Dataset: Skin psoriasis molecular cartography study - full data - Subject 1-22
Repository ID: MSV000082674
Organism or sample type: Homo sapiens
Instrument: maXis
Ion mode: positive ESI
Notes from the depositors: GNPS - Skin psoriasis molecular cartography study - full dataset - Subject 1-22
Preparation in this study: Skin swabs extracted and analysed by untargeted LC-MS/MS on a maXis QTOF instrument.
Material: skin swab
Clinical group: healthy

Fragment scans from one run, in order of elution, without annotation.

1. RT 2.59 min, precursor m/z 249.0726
(249.0692;1.00), (91.0549;0.31), (131.1043;0.17), (188.0923;0.17), (158.0758;0.13), (117.0888;0.05)

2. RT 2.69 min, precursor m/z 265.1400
(265.1412;1.00), (154.0816;0.20), (175.0942;0.12), (151.9394;0.10), (247.1310;0.09), (169.0928;0.08)
(205.0885;0.08), (165.0971;0.08), (223.0772;0.08), (134.0623;0.08), (232.1655;0.07), (158.9934;0.07)
(193.0874;0.07), (135.1029;0.06)

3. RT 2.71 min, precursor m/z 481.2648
(481.2646;1.00), (137.0599;0.42), (267.1542;0.23), (316.1228;0.12), (365.2059;0.12), (161.0582;0.11)
(268.1061;0.11), (275.1129;0.11), (339.0832;0.10), (479.1838;0.10), (354.2248;0.09), (451.1605;0.09)
(314.0792;0.09), (250.9572;0.09)

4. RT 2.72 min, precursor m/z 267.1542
(267.1520;1.00), (249.1548;0.16), (225.0993;0.11), (187.1129;0.11), (209.0143;0.10), (232.0914;0.10)
(249.0869;0.10)

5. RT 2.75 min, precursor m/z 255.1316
(195.0973;1.00), (191.0260;0.23), (229.0774;0.19), (239.1343;0.17), (195.0451;0.16), (141.0871;0.16)
(237.1156;0.15), (219.1378;0.12), (203.1382;0.12), (234.0658;0.11), (209.1117;0.10), (237.1378;0.08)
(207.0632;0.08), (107.0913;0.06)

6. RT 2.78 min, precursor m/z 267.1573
(267.1557;1.00), (249.1085;0.33), (249.1451;0.23), (221.1533;0.09), (97.1043;0.08), (141.9788;0.08)
(169.0928;0.08), (207.0677;0.08), (123.0836;0.07), (251.1645;0.07), (174.9699;0.05), (213.1316;0.05)

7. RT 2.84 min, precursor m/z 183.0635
(183.0632;1.00), (123.0434;0.36), (155.0710;0.31), (159.9678;0.14), (140.0455;0.13), (156.0865;0.07)
(95.0481;0.07), (97.9701;0.06), (113.9595;0.03), (81.0387;0.03)

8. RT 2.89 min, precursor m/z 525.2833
(525.2833;1.00), (283.1537;0.12), (293.0667;0.07), (281.1084;0.07), (280.9939;0.06), (522.2566;0.06)
(207.0581;0.05), (267.1217;0.05), (219.1033;0.05), (281.1527;0.05), (505.2415;0.05), (307.0836;0.05)
(251.1301;0.04), (167.0670;0.04)

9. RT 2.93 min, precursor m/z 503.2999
(503.3064;1.00), (177.1115;0.59), (133.0849;0.46), (89.0607;0.21), (215.9655;0.10), (292.1432;0.10)
(372.2268;0.10), (305.0405;0.10), (201.1122;0.09), (265.1382;0.09), (283.1722;0.09), (131.0676;0.09)
(178.1117;0.09), (389.0868;0.09)

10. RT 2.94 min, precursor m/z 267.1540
(249.1127;1.00), (184.0265;0.48), (85.0633;0.35), (173.0782;0.32), (163.0725;0.28), (217.0828;0.28)
(191.1097;0.27), (111.0776;0.27), (249.0363;0.23), (90.9836;0.22), (249.1410;0.21), (231.1371;0.19)

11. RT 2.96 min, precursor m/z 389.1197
(389.1241;1.00), (192.0393;0.32), (234.1259;0.23), (106.0483;0.13), (224.1291;0.13), (236.0970;0.12)
(210.0515;0.12), (279.0651;0.11), (161.0559;0.11), (163.0712;0.11), (387.2372;0.09), (165.0857;0.08)
(286.9369;0.08), (311.9449;0.07)

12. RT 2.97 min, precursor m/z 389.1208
(389.1212;1.00), (192.0363;0.23), (345.1230;0.12), (191.1450;0.09), (159.1004;0.09), (211.0386;0.08)
(251.1280;0.08), (317.9988;0.08), (297.1385;0.07), (184.0409;0.07), (227.1695;0.07), (387.1706;0.07)
(283.1017;0.06), (171.0520;0.06)

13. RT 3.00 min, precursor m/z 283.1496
(225.1053;1.00), (182.0629;0.72), (251.1334;0.61), (242.2153;0.58), (267.1200;0.57), (207.0891;0.52)
(123.0469;0.51), (208.0483;0.51), (233.1092;0.47), (181.0367;0.45), (226.1137;0.44), (189.0109;0.43)
(281.1756;0.40), (265.1315;0.35)

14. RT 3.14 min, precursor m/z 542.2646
(327.1608;1.00), (345.1692;0.44), (181.0462;0.30), (189.0873;0.21), (164.0727;0.20), (494.8868;0.18)
(295.1288;0.18), (151.0696;0.17), (247.9322;0.17), (296.1400;0.17), (364.1803;0.17), (363.1872;0.16)
(266.1338;0.16), (315.1177;0.15)

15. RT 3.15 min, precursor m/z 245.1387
(245.1405;1.00), (189.1123;0.25), (125.0950;0.16), (181.1258;0.14), (97.1049;0.13), (117.0681;0.11)
(183.0932;0.09), (193.0468;0.09), (227.1262;0.07), (201.0830;0.06)

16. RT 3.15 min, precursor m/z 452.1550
(185.0797;1.00), (387.1418;0.51), (452.1489;0.46), (167.0763;0.35), (316.1277;0.31), (285.1093;0.25)
(186.0808;0.22), (417.2170;0.20), (435.1684;0.16), (124.0378;0.15), (317.1318;0.15), (388.1544;0.14)
(432.7104;0.14), (381.2169;0.13)

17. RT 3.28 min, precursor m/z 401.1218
(401.1208;1.00), (219.1415;0.09), (357.1972;0.09), (367.2141;0.09), (123.0411;0.08), (382.2238;0.08)
(309.1985;0.08), (328.1808;0.08), (210.0175;0.07), (245.0696;0.07), (205.0798;0.07), (301.1684;0.07)
(219.1035;0.07), (187.0738;0.07)

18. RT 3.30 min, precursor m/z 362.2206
(133.0868;1.00), (89.0601;0.60), (177.1120;0.47), (178.1132;0.15), (265.1651;0.14), (221.1351;0.14)
(362.2228;0.14), (239.1526;0.11), (161.0524;0.11), (113.0592;0.09), (344.0279;0.08), (135.0940;0.07)
(163.0645;0.07), (134.0903;0.07)

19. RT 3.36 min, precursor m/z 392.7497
(133.0867;1.00), (89.0616;0.68), (177.1116;0.63), (221.1400;0.41), (149.0232;0.39), (164.0773;0.28)
(151.0413;0.26), (134.0919;0.24), (239.1454;0.21), (197.0451;0.21), (361.1732;0.20), (152.0460;0.20)
(384.2303;0.19), (357.1706;0.18)

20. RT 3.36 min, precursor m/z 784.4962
(784.4981;1.00), (177.1125;0.24), (133.0814;0.12), (767.4626;0.12), (167.0700;0.11), (179.0809;0.09)
(615.1777;0.09), (781.2640;0.08), (221.1334;0.08), (764.3002;0.07), (415.1069;0.07), (454.1472;0.07)
(195.0529;0.07), (436.1452;0.07)

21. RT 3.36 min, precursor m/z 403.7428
(177.1136;1.00), (133.0860;0.95), (89.0572;0.60), (218.1044;0.41), (321.1255;0.37), (283.1683;0.30)
(233.0774;0.28), (276.2757;0.28), (171.0365;0.27), (344.1805;0.26), (255.0891;0.25), (217.1196;0.24)
(109.0664;0.23), (276.1498;0.23)

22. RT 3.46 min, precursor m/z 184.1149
(184.1136;1.00), (161.0991;0.67), (156.1381;0.41), (163.1185;0.24), (179.1108;0.19), (159.9689;0.17)
(99.9707;0.11), (141.9606;0.11), (170.0592;0.11), (125.0604;0.10), (167.0497;0.10), (181.1220;0.09)

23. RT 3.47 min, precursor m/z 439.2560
(133.0867;1.00), (177.1135;0.54), (89.0584;0.40), (87.0478;0.31), (249.1059;0.30), (166.0896;0.25)
(375.2019;0.24), (90.0580;0.21), (254.1491;0.21), (321.1415;0.21), (188.1001;0.20), (371.1151;0.20)
(370.0800;0.20), (211.0890;0.18)

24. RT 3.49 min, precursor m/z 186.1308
(186.1308;1.00), (163.1168;0.93), (181.1216;0.41), (145.1007;0.36), (125.0570;0.17), (127.0947;0.17)
(103.0557;0.09)

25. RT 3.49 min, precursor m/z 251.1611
(251.1625;1.00), (130.0676;0.11), (219.0835;0.08), (185.0275;0.08), (247.0888;0.08), (235.1230;0.07)
(234.1350;0.06), (175.1124;0.06), (191.1043;0.05), (159.0825;0.05)

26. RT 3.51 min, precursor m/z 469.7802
(133.0856;1.00), (177.1105;0.85), (89.0601;0.37), (165.0184;0.21), (435.2122;0.17), (195.1280;0.14)
(439.2751;0.14), (199.1014;0.13), (221.1408;0.13), (243.1539;0.12), (467.2898;0.12), (131.0657;0.12)
(218.0954;0.12), (306.1527;0.11)

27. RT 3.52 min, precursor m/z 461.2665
(177.1119;1.00), (133.0863;0.97), (89.0593;0.91), (221.1388;0.35), (398.2455;0.29), (131.0701;0.29)
(283.1718;0.27), (210.1190;0.27), (265.1699;0.22), (134.0924;0.21), (87.0454;0.20), (189.1158;0.19)
(232.1284;0.18), (208.0786;0.18)

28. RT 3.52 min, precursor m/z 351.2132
(351.2108;1.00), (153.0919;0.10), (306.1739;0.10), (329.0364;0.09), (257.0558;0.07), (151.0430;0.07)
(281.0775;0.07), (349.1578;0.06), (349.1946;0.05), (201.0848;0.05), (251.1700;0.05), (224.0292;0.04)
(137.0592;0.04), (319.1486;0.04)

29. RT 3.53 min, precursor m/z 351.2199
(351.2154;1.00), (235.0967;0.13), (207.1368;0.07), (349.1866;0.07), (177.0638;0.06), (233.9816;0.06)
(237.0795;0.06), (248.1106;0.05), (293.1725;0.05), (202.1243;0.05), (316.1977;0.05), (186.0408;0.05)
(236.1021;0.05), (191.1041;0.04)

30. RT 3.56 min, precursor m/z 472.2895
(133.0857;1.00), (177.1127;0.46), (89.0612;0.26), (327.1996;0.21), (283.1736;0.19), (243.1542;0.12)
(221.1373;0.10), (175.0949;0.10), (178.1181;0.10), (87.0427;0.10), (117.0900;0.07), (164.1061;0.07)
(239.1501;0.06), (90.0625;0.06)

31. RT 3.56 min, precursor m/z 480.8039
(133.0848;1.00), (89.0597;0.47), (177.1105;0.47), (144.0777;0.27), (87.0453;0.24), (221.1369;0.19)
(222.1478;0.13), (134.0907;0.13), (124.0826;0.12), (369.1245;0.10), (265.1617;0.10), (136.0910;0.10)
(198.0784;0.10), (343.1179;0.09)

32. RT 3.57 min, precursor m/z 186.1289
(163.1154;1.00), (181.1288;0.38), (186.1319;0.27), (75.0239;0.20), (182.1239;0.17), (99.0786;0.16)
(89.0428;0.14), (164.1193;0.12), (127.0939;0.09), (145.1084;0.07), (173.0561;0.02)

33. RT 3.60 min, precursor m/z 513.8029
(177.1112;1.00), (133.0853;0.78), (89.0588;0.46), (107.0710;0.24), (503.3231;0.23), (124.0791;0.17)
(253.1418;0.16), (484.2839;0.16), (247.1349;0.15), (178.1192;0.15), (221.1398;0.15), (217.1204;0.15)
(175.0964;0.13), (277.1038;0.13)

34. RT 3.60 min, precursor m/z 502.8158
(133.0860;1.00), (177.1118;0.43), (89.0583;0.32), (221.1387;0.31), (175.1030;0.25), (353.2188;0.22)
(220.1257;0.19), (191.0751;0.13), (199.1262;0.13), (327.2238;0.12), (354.2188;0.12), (179.1288;0.11)
(235.0946;0.11), (415.2433;0.11)

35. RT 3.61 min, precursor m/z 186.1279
(186.1315;1.00), (163.1141;0.98), (145.1050;0.39), (164.1150;0.36), (151.1099;0.20), (181.1220;0.16)
(127.0928;0.15), (184.1195;0.14), (94.0715;0.14), (148.9828;0.14), (164.1325;0.14), (163.1984;0.05)

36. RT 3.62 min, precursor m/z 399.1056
(399.1054;1.00), (254.1137;0.14), (217.0390;0.14), (295.1198;0.13), (185.1287;0.13), (212.9946;0.12)
(203.1848;0.11), (334.1675;0.11), (207.1405;0.09), (340.1013;0.09), (287.0849;0.09), (147.0624;0.09)
(209.1436;0.09), (133.0846;0.09)

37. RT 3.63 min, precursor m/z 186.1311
(186.1289;1.00), (163.1123;0.60), (182.1250;0.16), (127.0902;0.12), (181.1224;0.10), (145.1030;0.09)
(167.1057;0.09), (141.0720;0.04)

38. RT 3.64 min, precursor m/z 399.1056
(399.1010;1.00), (204.0508;0.21), (397.1956;0.19), (257.0283;0.19), (312.0169;0.18), (371.1147;0.17)
(319.1815;0.15), (235.1271;0.14), (146.1018;0.14), (243.1232;0.14), (383.2453;0.14), (335.1553;0.13)
(339.0363;0.13), (383.1552;0.13)

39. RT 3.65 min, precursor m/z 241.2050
(179.1046;1.00), (181.9921;0.71), (115.0802;0.59), (223.1590;0.47), (239.2337;0.46), (207.1368;0.42)
(153.0985;0.24), (205.0812;0.13)

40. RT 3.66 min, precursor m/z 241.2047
(241.2029;1.00), (225.1130;0.39), (140.1444;0.36), (123.1179;0.33), (95.0845;0.31), (109.1021;0.23)
(207.1329;0.21), (223.0616;0.20), (200.1032;0.19), (207.0975;0.19), (215.1199;0.16), (223.0999;0.16)

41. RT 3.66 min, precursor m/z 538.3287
(133.0856;1.00), (177.1127;0.98), (89.0590;0.44), (221.1405;0.17), (175.0975;0.17), (243.1530;0.15)
(219.1242;0.13), (327.2063;0.12), (265.1660;0.10), (239.1498;0.09), (134.0923;0.08), (371.2301;0.07)
(504.3428;0.07), (117.0956;0.07)

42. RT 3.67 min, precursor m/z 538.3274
(133.0858;1.00), (177.1114;0.52), (89.0594;0.39), (221.1383;0.23), (243.1504;0.13), (195.1163;0.12)
(371.2318;0.10), (327.2006;0.10), (283.1782;0.08), (199.1257;0.08), (134.0874;0.08), (168.1077;0.08)
(175.0999;0.07), (369.1317;0.07)

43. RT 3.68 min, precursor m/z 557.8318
(133.0872;1.00), (557.8294;0.74), (177.1118;0.65), (89.0556;0.20), (549.3160;0.20), (221.1364;0.17)
(210.1113;0.16), (303.0848;0.15), (230.1482;0.15), (276.1561;0.14), (420.2273;0.14), (146.0956;0.14)
(175.0928;0.13), (91.0767;0.13)

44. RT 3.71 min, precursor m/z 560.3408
(133.0852;1.00), (177.1114;0.88), (89.0593;0.71), (221.1408;0.34), (87.0461;0.31), (283.1669;0.26)
(239.1465;0.23), (371.2274;0.21), (117.0942;0.19), (131.0745;0.18), (243.1546;0.15), (355.2447;0.15)
(162.1194;0.15), (195.1188;0.14)

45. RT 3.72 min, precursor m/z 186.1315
(163.1133;1.00), (186.1315;0.86), (181.1291;0.26), (146.1054;0.18), (121.0994;0.09), (146.9602;0.09)
(120.9808;0.08), (164.1199;0.08), (127.0906;0.08), (107.0504;0.07)

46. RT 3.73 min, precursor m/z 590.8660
(133.0851;1.00), (177.1124;0.65), (89.0583;0.48), (131.0742;0.23), (221.1383;0.18), (327.2042;0.16)
(265.1603;0.13), (243.1531;0.13), (388.2521;0.12), (397.2463;0.12), (371.2269;0.12), (134.0910;0.11)
(117.0889;0.10), (223.1547;0.10)

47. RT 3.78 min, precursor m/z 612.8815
(177.1117;1.00), (133.0848;0.78), (221.1415;0.36), (89.0613;0.29), (193.0829;0.25), (178.1127;0.17)
(284.1677;0.15), (181.0472;0.14), (375.2101;0.14), (239.1498;0.11), (369.1289;0.11), (173.0590;0.11)
(347.1651;0.11), (371.2204;0.11)

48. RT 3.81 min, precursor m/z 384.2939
(367.2716;1.00), (175.1350;0.25), (183.0980;0.23), (352.1979;0.19), (323.1271;0.16), (353.1806;0.16)
(305.1787;0.13), (351.1834;0.13), (263.1110;0.13), (319.2213;0.12), (267.1646;0.10), (269.1164;0.10)
(285.1824;0.10), (368.2798;0.09)

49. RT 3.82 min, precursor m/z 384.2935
(367.2668;1.00), (368.2740;0.25), (256.0281;0.20), (377.3699;0.17), (228.0720;0.17), (309.2270;0.17)
(351.2100;0.17), (321.0681;0.16), (323.0911;0.14), (204.0643;0.14), (382.2163;0.14), (384.2961;0.13)
(252.1257;0.13), (341.2328;0.12)

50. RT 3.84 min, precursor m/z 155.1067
(155.1094;1.00), (85.0293;0.40), (95.0884;0.26), (93.0701;0.26), (113.0607;0.24), (126.0642;0.23)
(119.0838;0.22), (127.1093;0.21), (99.0403;0.18), (95.0513;0.18), (109.1038;0.15), (130.0634;0.13)

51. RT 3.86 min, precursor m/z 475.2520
(475.2513;1.00), (89.0604;0.31), (133.0849;0.29), (144.0784;0.16), (435.2424;0.16), (240.1422;0.16)
(188.1026;0.15), (177.1107;0.14), (473.1446;0.14), (240.1348;0.14), (179.1045;0.12), (239.1488;0.11)
(310.0475;0.11), (113.0593;0.11)

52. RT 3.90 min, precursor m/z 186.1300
(163.1143;1.00), (186.1314;0.50), (181.1225;0.23), (182.1289;0.09), (145.1003;0.08), (164.1137;0.06)
(121.0679;0.05), (121.1030;0.05), (95.0157;0.05), (141.1021;0.04), (165.0208;0.04), (168.0714;0.04)
(181.9480;0.04), (170.0510;0.04)

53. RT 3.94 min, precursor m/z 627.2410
(209.0807;1.00), (417.1512;0.21), (191.0701;0.16), (177.0514;0.14), (181.0509;0.12), (263.0888;0.09)
(210.0887;0.07), (167.0700;0.06), (205.0854;0.06), (89.0620;0.05), (265.1472;0.05), (257.0765;0.05)
(624.0399;0.05), (92.0691;0.04)

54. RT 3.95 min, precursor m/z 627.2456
(209.0816;1.00), (417.1542;0.15), (191.0738;0.15), (181.0488;0.11), (210.0880;0.10), (263.0904;0.09)
(167.0679;0.09), (177.0505;0.08), (181.0893;0.08), (235.0885;0.08), (234.0871;0.05), (264.0931;0.04)
(624.0391;0.04), (292.0736;0.04)

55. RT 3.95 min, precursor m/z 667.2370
(667.2327;1.00), (176.0442;0.17), (441.1482;0.14), (209.0858;0.14), (440.1463;0.12), (219.0615;0.12)
(321.1253;0.11), (475.9875;0.10), (665.2006;0.10), (337.1689;0.10), (537.1727;0.10), (240.0279;0.10)
(221.0931;0.09), (367.1300;0.09)

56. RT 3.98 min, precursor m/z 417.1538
(191.0718;1.00), (181.0476;0.75), (417.1578;0.70), (167.0727;0.35), (263.0874;0.34), (133.0857;0.27)
(209.0803;0.20), (251.0870;0.20), (192.0708;0.18), (385.1364;0.17), (190.0583;0.17), (303.0835;0.15)
(301.0978;0.15), (261.0722;0.14)

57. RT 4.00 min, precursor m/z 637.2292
(440.1495;1.00), (225.1168;0.62), (259.0925;0.61), (279.1480;0.61), (635.2246;0.58), (237.0695;0.55)
(501.1477;0.54), (295.0916;0.52), (251.0855;0.51), (249.0886;0.49), (524.2985;0.49), (589.1896;0.49)
(418.1519;0.47), (410.1355;0.45)

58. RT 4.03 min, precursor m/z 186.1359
(163.1140;1.00), (181.1255;0.69), (145.1054;0.12), (164.1121;0.11), (125.0939;0.10), (75.0229;0.07)
(167.1036;0.07), (113.0204;0.07), (135.0830;0.06), (161.1091;0.06), (163.9419;0.06), (180.0152;0.06)
(125.0639;0.03), (167.9707;0.01)

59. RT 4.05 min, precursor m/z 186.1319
(163.1142;1.00), (186.1298;0.57), (164.1172;0.27), (181.1239;0.26), (127.0911;0.10), (99.0633;0.07)
(93.0344;0.05), (167.1415;0.05), (145.1089;0.04), (143.1005;0.02)

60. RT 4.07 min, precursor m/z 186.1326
(186.1326;1.00), (163.1150;0.89), (181.1273;0.29), (164.1174;0.15), (79.0215;0.12), (127.0936;0.10)
(161.1045;0.08), (182.1268;0.08), (93.0378;0.07), (75.0239;0.05), (100.0913;0.05), (159.0909;0.05)
(95.0856;0.04), (125.0348;0.04)

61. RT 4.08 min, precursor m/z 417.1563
(191.0709;1.00), (181.0512;0.64), (417.1501;0.58), (192.0739;0.53), (235.0890;0.44), (381.2604;0.43)
(399.2220;0.31), (167.0709;0.28), (321.1195;0.28), (195.0665;0.26), (85.1025;0.25), (207.0677;0.25)
(381.1568;0.25), (163.0365;0.24)

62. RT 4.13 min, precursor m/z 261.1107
(177.0577;1.00), (245.1303;0.85), (165.0622;0.79), (236.9481;0.65), (227.0375;0.58), (221.1073;0.51)
(175.0736;0.47), (225.1514;0.41)

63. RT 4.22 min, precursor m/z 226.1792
(226.1775;1.00), (209.1150;0.28), (220.0629;0.21), (202.9689;0.14), (178.9961;0.13), (185.0870;0.05)

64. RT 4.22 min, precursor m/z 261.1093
(261.1125;1.00), (192.0803;0.12), (190.0937;0.12), (130.9220;0.10), (259.1096;0.10), (243.1221;0.07)
(191.0511;0.07), (244.1187;0.06), (101.8946;0.03)

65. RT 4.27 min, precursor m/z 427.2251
(427.2306;1.00), (161.0664;0.22), (394.2272;0.18), (133.0575;0.17), (209.1134;0.17), (167.1114;0.15)
(165.0910;0.15), (139.1149;0.14), (411.3079;0.14), (93.0647;0.14), (388.9965;0.13), (138.0297;0.13)
(192.0902;0.13), (225.0766;0.13)

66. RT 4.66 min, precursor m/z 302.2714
(266.2448;1.00), (221.2299;0.32), (171.1086;0.26), (207.1371;0.22), (183.1803;0.22), (155.0988;0.20)
(232.1001;0.19), (300.2429;0.16), (284.2629;0.14), (105.0706;0.13), (200.1831;0.13), (243.8268;0.10)
(249.0245;0.10), (255.1283;0.10)

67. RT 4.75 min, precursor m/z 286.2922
(240.2316;1.00), (286.2920;0.25), (241.2363;0.18), (183.1758;0.03), (141.0907;0.02), (109.0988;0.02)
(223.1175;0.02), (165.1687;0.01), (233.1555;0.01), (283.0776;0.01), (270.2216;0.01), (280.0137;0.01)

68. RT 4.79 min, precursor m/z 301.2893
(240.2326;1.00), (241.2359;0.24), (183.1735;0.08), (241.0876;0.06), (124.0879;0.05), (182.9594;0.04)
(243.1353;0.04), (137.0576;0.04), (219.1529;0.04), (143.0669;0.04), (204.0212;0.04), (259.2536;0.03)
(249.0676;0.03), (218.0432;0.03)

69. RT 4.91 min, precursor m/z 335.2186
(335.2183;1.00), (333.1732;0.12), (333.2049;0.11), (216.1395;0.08), (167.0715;0.08), (213.1330;0.06)
(294.9577;0.05), (311.0772;0.05), (297.0978;0.05), (207.1300;0.05), (315.1953;0.05), (225.1619;0.04)
(211.0313;0.04), (317.1812;0.04)

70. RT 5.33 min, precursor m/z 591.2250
(247.0578;1.00), (137.0591;0.86), (189.0895;0.45), (591.2188;0.36), (289.1433;0.32), (203.1037;0.29)
(191.0999;0.28), (327.1589;0.27), (161.0554;0.25), (176.0808;0.24), (145.0623;0.21), (204.1110;0.20)
(220.0703;0.20), (151.0815;0.19)

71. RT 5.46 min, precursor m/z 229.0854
(229.0880;1.00), (151.0379;0.15), (105.0339;0.08), (171.0683;0.02)

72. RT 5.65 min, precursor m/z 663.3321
(663.3358;1.00), (249.1141;0.11), (195.1086;0.09), (234.1497;0.08), (661.4027;0.08), (415.2806;0.07)
(211.0974;0.07), (475.2313;0.07), (333.1663;0.06), (305.1597;0.06), (381.2482;0.06), (201.1268;0.06)
(315.2090;0.06), (493.2482;0.06)

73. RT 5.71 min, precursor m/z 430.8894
(208.9563;1.00), (320.9196;0.96), (210.9507;0.89), (98.9876;0.67), (318.9272;0.66), (193.1262;0.42)
(121.0681;0.41), (321.9254;0.41), (127.1092;0.35), (323.1385;0.32), (311.1792;0.29), (367.1465;0.27)
(385.1416;0.26), (423.1670;0.25)

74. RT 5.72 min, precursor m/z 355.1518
(355.1523;1.00), (313.1823;0.27), (276.8233;0.22), (262.2565;0.20), (91.0558;0.17), (131.0857;0.17)
(315.1884;0.17), (275.1942;0.16), (331.1902;0.15), (295.2327;0.14), (237.1071;0.14), (332.2091;0.14)
(332.3156;0.14), (262.2296;0.13)

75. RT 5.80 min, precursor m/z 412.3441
(412.3396;1.00), (307.2641;0.13), (132.1024;0.10), (103.0500;0.07), (320.2509;0.07), (173.0083;0.07)
(169.1205;0.07), (378.2628;0.07), (308.2714;0.06), (223.1304;0.06), (104.0536;0.06), (205.1166;0.06)
(221.1553;0.06), (121.1003;0.06)

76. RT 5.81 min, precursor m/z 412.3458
(412.3435;1.00), (307.2629;0.20), (309.1734;0.14), (101.0710;0.13), (114.0871;0.13), (132.0972;0.13)
(258.1463;0.07), (116.0788;0.07), (227.0555;0.07), (184.1048;0.06), (173.1292;0.06), (269.1756;0.05)
(325.1481;0.05), (209.1158;0.05)

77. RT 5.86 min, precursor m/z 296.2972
(296.2935;1.00), (212.0252;0.09), (235.0897;0.08), (236.1904;0.06), (277.2283;0.06), (109.0605;0.05)
(282.2890;0.05), (139.1454;0.04), (259.1695;0.04), (215.1750;0.04), (294.2048;0.04), (259.2075;0.04)
(282.0571;0.03), (287.3493;0.02)

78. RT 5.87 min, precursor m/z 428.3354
(428.3351;1.00), (307.2621;0.36), (308.2620;0.22), (362.2876;0.17), (355.1797;0.16), (135.0798;0.15)
(426.2856;0.13), (174.9525;0.12), (109.0984;0.12), (409.2599;0.11), (377.2642;0.11), (165.0327;0.10)
(378.2684;0.09), (168.1456;0.09)

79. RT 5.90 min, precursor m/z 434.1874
(411.1742;1.00), (412.1720;0.37), (225.1544;0.35), (261.1703;0.34), (393.1616;0.32), (429.1836;0.28)
(287.1870;0.27), (394.1547;0.27), (411.6776;0.24), (331.2177;0.21), (213.1164;0.19), (217.1932;0.17)
(287.1334;0.16), (244.1622;0.15)

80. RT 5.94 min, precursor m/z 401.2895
(401.2884;1.00), (319.2849;0.15), (296.2925;0.10), (399.1734;0.09), (399.3466;0.04), (297.3006;0.04)
(361.0887;0.03), (133.0897;0.02), (163.1111;0.02), (399.2531;0.02), (226.1656;0.02), (159.1235;0.02)
(320.2833;0.02), (298.3001;0.01)

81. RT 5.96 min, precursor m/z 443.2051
(443.2050;1.00), (363.3138;0.10), (424.3366;0.05), (364.3311;0.04), (363.2551;0.04), (195.1261;0.03)
(409.3119;0.03), (133.0813;0.03), (379.2199;0.03), (259.2577;0.02), (315.1949;0.02), (315.1585;0.02)
(364.3082;0.02), (213.2168;0.02)

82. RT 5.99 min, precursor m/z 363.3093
(363.3146;1.00), (195.1207;0.48), (133.0854;0.23), (177.1096;0.13), (113.1340;0.10), (196.1283;0.08)
(131.0846;0.08), (323.1709;0.07), (245.2262;0.07), (85.1018;0.06), (347.2613;0.06), (275.2613;0.06)
(193.1264;0.06), (213.2237;0.06)

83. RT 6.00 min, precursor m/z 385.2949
(385.2922;1.00), (283.2617;0.37), (132.1047;0.21), (88.0736;0.12), (217.1237;0.10), (187.1416;0.08)
(244.1675;0.07), (383.3654;0.07), (350.2141;0.06), (199.0668;0.06), (383.3350;0.06)

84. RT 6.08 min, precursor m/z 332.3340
(332.3318;1.00), (119.0853;0.34), (272.2570;0.14), (251.1812;0.07), (190.9516;0.06), (212.2363;0.06)
(215.1225;0.06), (180.1421;0.05), (239.1480;0.05), (314.3381;0.04), (213.2396;0.03), (328.2119;0.03)
(313.2746;0.03), (241.0936;0.02)

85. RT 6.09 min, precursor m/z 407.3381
(407.3325;1.00), (284.2615;0.47), (239.1506;0.41), (405.3418;0.35), (89.0590;0.30), (181.0920;0.20)
(283.2582;0.19), (285.2733;0.19), (271.2023;0.18), (279.1919;0.18), (178.1176;0.17), (177.1636;0.17)
(405.2596;0.16), (137.0917;0.15)

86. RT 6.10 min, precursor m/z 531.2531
(531.2595;1.00), (451.3709;0.17), (452.3637;0.16), (363.3065;0.07), (283.1741;0.06), (459.3036;0.06)
(281.2142;0.06), (319.2659;0.06), (427.3159;0.06), (134.0927;0.06), (161.1382;0.06), (89.0604;0.05)
(219.1721;0.05), (277.1895;0.05)

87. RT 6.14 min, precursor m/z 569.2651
(569.2675;1.00), (489.3177;0.39), (233.0723;0.25), (243.1659;0.17), (251.0820;0.15), (189.0463;0.13)
(207.0551;0.10), (272.2599;0.10), (445.2820;0.09), (519.3754;0.08), (227.2026;0.08), (375.2285;0.08)
(234.0710;0.08), (567.3369;0.07)

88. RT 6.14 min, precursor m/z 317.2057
(289.2297;1.00), (315.1478;0.90), (241.0919;0.79), (195.1149;0.53)

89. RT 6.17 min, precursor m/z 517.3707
(517.3698;1.00), (515.3692;0.12), (189.1220;0.06), (275.1508;0.05), (355.2152;0.05), (245.1440;0.05)
(249.1579;0.04), (271.2238;0.04), (235.0326;0.04), (228.1440;0.04), (227.1915;0.04), (157.1230;0.04)
(270.9658;0.04), (476.1773;0.03)

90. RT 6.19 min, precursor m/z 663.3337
(663.3342;1.00), (543.3900;0.10), (544.3866;0.05), (239.0877;0.03), (661.4436;0.02), (133.0877;0.02)
(283.1190;0.02), (319.2321;0.01), (178.1173;0.01), (137.0958;0.01), (194.1607;0.01), (195.1179;0.01)
(265.0995;0.01), (277.1187;0.01)

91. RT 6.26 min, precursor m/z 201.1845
(201.1824;1.00), (117.0911;0.17), (96.0889;0.13), (103.0717;0.13), (135.1154;0.10), (177.1510;0.09)
(95.0863;0.09), (90.9474;0.04)
